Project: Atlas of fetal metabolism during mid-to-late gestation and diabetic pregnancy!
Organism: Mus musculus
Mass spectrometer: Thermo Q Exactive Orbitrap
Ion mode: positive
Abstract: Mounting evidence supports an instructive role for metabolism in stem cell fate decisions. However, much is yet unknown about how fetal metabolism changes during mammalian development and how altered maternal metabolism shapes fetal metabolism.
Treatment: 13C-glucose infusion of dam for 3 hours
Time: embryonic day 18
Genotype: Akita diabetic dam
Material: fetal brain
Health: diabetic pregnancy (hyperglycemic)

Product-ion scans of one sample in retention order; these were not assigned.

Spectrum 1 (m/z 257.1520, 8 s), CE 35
       MZ    height
 212.0950       100

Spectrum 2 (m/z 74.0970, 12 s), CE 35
       MZ    height
  74.0971       100
  74.0606         5
  74.1156         1
  74.1113         1

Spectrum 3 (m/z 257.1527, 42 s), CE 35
       MZ    height
 212.0950       100
 194.1377         3
 240.1429         3

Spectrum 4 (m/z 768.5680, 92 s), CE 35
       MZ    height
 375.1715       100
 319.1090        60
 263.0462        15
  57.0706         4
 431.2339         3

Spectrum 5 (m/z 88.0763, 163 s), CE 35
       MZ    height
  72.0813       100
  70.4795        13
  55.1149        11

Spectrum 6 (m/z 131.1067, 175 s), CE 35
       MZ    height
  86.0971       100
 114.0917        57
  86.0604        55
  69.0704        42
  91.9987        37
 108.1432        36
  90.0380        33
  74.0035        32
  66.0895        30
  69.0874        30

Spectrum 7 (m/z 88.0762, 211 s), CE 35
       MZ    height
  72.0815       100
  73.0848        17
  73.6480        17
  65.0513        13
  53.7026        12

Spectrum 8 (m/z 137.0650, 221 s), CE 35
       MZ    height
  56.9656       100
 101.8437        36
  87.0852        35
  69.6733        34
  73.7506        33
 124.2044        32
  76.2729        31
  71.7938        29
  58.9184        28

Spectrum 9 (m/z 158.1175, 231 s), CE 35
       MZ    height
 158.1176       100
 112.0759         1

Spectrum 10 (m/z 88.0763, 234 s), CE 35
       MZ    height
  72.0815       100
  56.5522        16
  58.1319        13
  57.0073        13

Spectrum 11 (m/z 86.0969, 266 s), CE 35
       MZ    height
  86.0970       100
  69.0705         7
  57.0343         3
  67.9265         3

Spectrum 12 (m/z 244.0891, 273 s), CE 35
       MZ    height
 113.0347       100
 227.0856        15
 126.8956        12
 132.0651        12
 104.1309        11
  63.9961        11

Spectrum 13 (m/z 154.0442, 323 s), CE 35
       MZ    height
 110.0717       100
  80.8383        14
  91.2884        14
  95.0608        13
  86.7570        13
  74.8275        12
  51.1349        10

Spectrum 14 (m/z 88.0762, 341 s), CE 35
       MZ    height
  72.0814       100
  63.0963        13
  79.2846        11
  50.5095        11
  82.7022        10
  56.7800        10
  58.0551        10
  55.4407         9

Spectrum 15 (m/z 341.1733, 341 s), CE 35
       MZ    height
 212.0950       100

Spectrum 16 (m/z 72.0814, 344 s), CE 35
       MZ    height
  72.0814       100
  57.0581        27
  55.0551        15
  56.0503         4
  53.0393         3

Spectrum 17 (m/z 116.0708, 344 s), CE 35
       MZ    height
  70.0658       100
 116.0709        47

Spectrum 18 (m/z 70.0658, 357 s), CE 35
       MZ    height
  70.0658       100
  68.0502         2

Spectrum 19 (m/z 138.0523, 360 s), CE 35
       MZ    height
 138.0535       100
 102.4880         5
 118.6325         5
 104.5953         4
  53.5543         4
  51.6785         3

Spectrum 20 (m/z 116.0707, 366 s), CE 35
       MZ    height
  70.0658       100
 116.0709        49

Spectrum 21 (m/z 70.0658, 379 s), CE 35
       MZ    height
  70.0658       100
  68.0502         2

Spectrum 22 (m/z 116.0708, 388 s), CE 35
       MZ    height
  70.0658       100
 116.0709        48

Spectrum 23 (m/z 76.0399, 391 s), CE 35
       MZ    height
  76.0400       100
  63.4571        38
  50.7588        35

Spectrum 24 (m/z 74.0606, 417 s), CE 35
       MZ    height
  72.6665       100

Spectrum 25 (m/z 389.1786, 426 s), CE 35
       MZ    height
 104.1073       100
 258.1100        42
 184.0733         7
 124.9998         5

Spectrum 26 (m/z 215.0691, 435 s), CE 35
       MZ    height
  90.0555       100
 126.0220        21

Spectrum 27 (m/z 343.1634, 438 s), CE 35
       MZ    height
 212.0950       100
 132.0768        30

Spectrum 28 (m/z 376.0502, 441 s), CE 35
       MZ    height
 126.0220       100

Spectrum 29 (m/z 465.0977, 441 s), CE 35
       MZ    height
 126.0220       100
  90.0554        50
 251.0364         5

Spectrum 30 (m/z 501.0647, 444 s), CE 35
       MZ    height
 126.0220       100
 251.0368         5

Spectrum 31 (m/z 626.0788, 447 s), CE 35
       MZ    height
 126.0220       100
 251.0366        30

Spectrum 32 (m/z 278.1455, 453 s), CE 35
       MZ    height
 163.0614       100
 132.0768        44
  90.0555         5

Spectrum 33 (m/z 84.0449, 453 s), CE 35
       MZ    height
  84.0449       100
  56.0503        18

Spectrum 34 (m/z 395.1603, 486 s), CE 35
       MZ    height
 184.0734       100
  86.0969         4

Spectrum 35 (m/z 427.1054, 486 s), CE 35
       MZ    height
 244.0401       100
  86.0969        12
 350.0223        11
 368.0322         7
 202.9771         6
 212.0953         5

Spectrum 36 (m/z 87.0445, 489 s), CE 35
       MZ    height
  87.0446       100
  70.0375        24
  69.0535         1

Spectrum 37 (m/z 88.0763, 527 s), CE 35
       MZ    height
  72.0815       100
  59.4361        15
  55.4909        14

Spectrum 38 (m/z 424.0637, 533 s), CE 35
       MZ    height
 142.0264       100

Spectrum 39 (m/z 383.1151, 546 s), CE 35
       MZ    height
 203.0525       100
 193.1336         4

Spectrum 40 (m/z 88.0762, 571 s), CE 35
       MZ    height
  72.0814       100
  73.3020        14
  55.2011        14
  55.0110        13
  52.5006        12
